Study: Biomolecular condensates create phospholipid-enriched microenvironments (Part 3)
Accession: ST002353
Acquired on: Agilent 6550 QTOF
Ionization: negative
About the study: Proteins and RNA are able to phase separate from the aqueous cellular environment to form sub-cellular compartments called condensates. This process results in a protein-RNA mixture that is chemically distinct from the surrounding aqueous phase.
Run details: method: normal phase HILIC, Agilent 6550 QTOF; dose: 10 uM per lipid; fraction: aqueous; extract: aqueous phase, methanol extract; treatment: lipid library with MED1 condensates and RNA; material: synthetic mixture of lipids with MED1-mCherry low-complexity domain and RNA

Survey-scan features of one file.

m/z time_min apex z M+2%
174.041 23.90 1.4e4 - -
144.994 23.93 1.0e4 - -
300.981 24.00 1.1e4 - -
252.014 24.00 9.8e3 - -
61.018 24.05 1.4e4 - -
167.019 24.05 1.2e4 - -
262.068 24.07 2.2e4 - -
120.977 24.07 1.1e4 - -
168.989 24.08 1.4e4 - -
578.079 24.08 1.2e4 - -
327.080 24.08 1.1e4 - -
208.923 24.10 1.2e4 - -
117.020 24.10 1.1e4 - -
650.101 24.30 3.1e4 - -
289.267 24.32 1.6e4 - -
88.988 24.43 1.2e4 - -
256.979 24.45 1.6e4 - -
120.977 24.51 1.2e4 - -
152.007 24.56 1.7e4 - -
61.988 24.58 3.8e4 - -
391.008 24.70 1.8e4 - -
286.969 24.70 9.6e3 - -
167.019 24.80 1.3e4 - -
417.071 24.80 8.1e3 - -
349.062 24.86 8.7e3 - -
299.991 24.86 7.3e3 - -
182.965 24.89 6.0e3 - -
165.985 24.89 5.7e3 - -
405.023 24.91 1.5e4 - -
252.931 24.91 5.7e3 - -
61.018 24.93 1.4e4 - -
357.027 24.93 1.3e4 - -
166.983 24.93 7.3e3 - -
312.971 24.93 6.8e3 - -
143.022 24.94 8.6e3 - -
325.985 24.96 6.9e3 - -
239.018 24.96 6.2e3 - -
403.015 24.96 4.1e3 - -
179.000 24.98 3.6e4 1 -
163.988 24.98 1.9e4 - -
338.020 24.98 4.0e3 - -
178.004 24.99 1.8e4 - -
101.061 24.99 1.0e4 - -
339.017 24.99 9.2e3 - -
259.000 24.99 7.1e3 - -
253.999 24.99 6.9e3 - -
370.993 24.99 4.9e3 - -
243.990 24.99 4.3e3 - -
394.979 24.99 4.1e3 - -
297.006 25.01 2.2e4 1 22
210.989 25.01 9.1e3 - -
254.994 25.01 8.8e3 - -
269.004 25.01 7.7e3 - -
209.993 25.01 7.7e3 - -
189.021 25.01 5.7e3 - -
324.994 25.01 5.1e3 - -
369.994 25.01 4.7e3 - -
281.029 25.01 4.5e3 - -
385.008 25.01 3.3e3 - -
208.993 25.03 2.9e4 - -
295.011 25.03 1.4e4 - -
224.009 25.03 8.1e3 - -
206.999 25.03 7.8e3 - -
285.013 25.03 5.2e3 - -
321.005 25.03 4.8e3 - -
73.030 25.03 4.8e3 - -
358.014 25.03 4.7e3 - -
387.011 25.03 3.7e3 - -
142.021 25.04 3.6e4 - -
296.009 25.04 2.7e4 - -
252.003 25.04 2.4e4 - -
294.015 25.04 5.1e3 - -
309.027 25.06 2.0e4 - -
293.012 25.06 6.2e3 - -
314.006 25.06 5.4e3 - -
270.003 25.06 4.4e3 - -
182.989 25.06 4.1e3 - -
403.009 25.06 4.0e3 - -
265.025 25.08 1.8e4 - -
225.003 25.08 1.1e4 - -
365.027 25.08 4.5e3 - -
311.021 25.09 3.5e4 - -
252.998 25.09 2.8e4 - -
207.995 25.09 2.1e4 - -
127.002 25.09 1.6e4 - -
357.022 25.09 5.3e3 - -
455.007 25.09 4.8e3 - -
280.036 25.09 4.0e3 - -
222.011 25.11 2.2e4 - -
390.036 25.11 1.2e4 - -
278.997 25.11 6.0e3 - -
223.012 25.13 3.0e4 - -
251.006 25.13 1.1e4 - -
322.008 25.13 3.9e3 - -
353.032 25.14 1.1e4 - -
373.004 25.14 1.1e4 - -
308.033 25.14 6.5e3 - -
284.267 25.16 4.6e3 - -
171.075 25.16 4.5e3 - -
290.033 25.16 4.1e3 - -
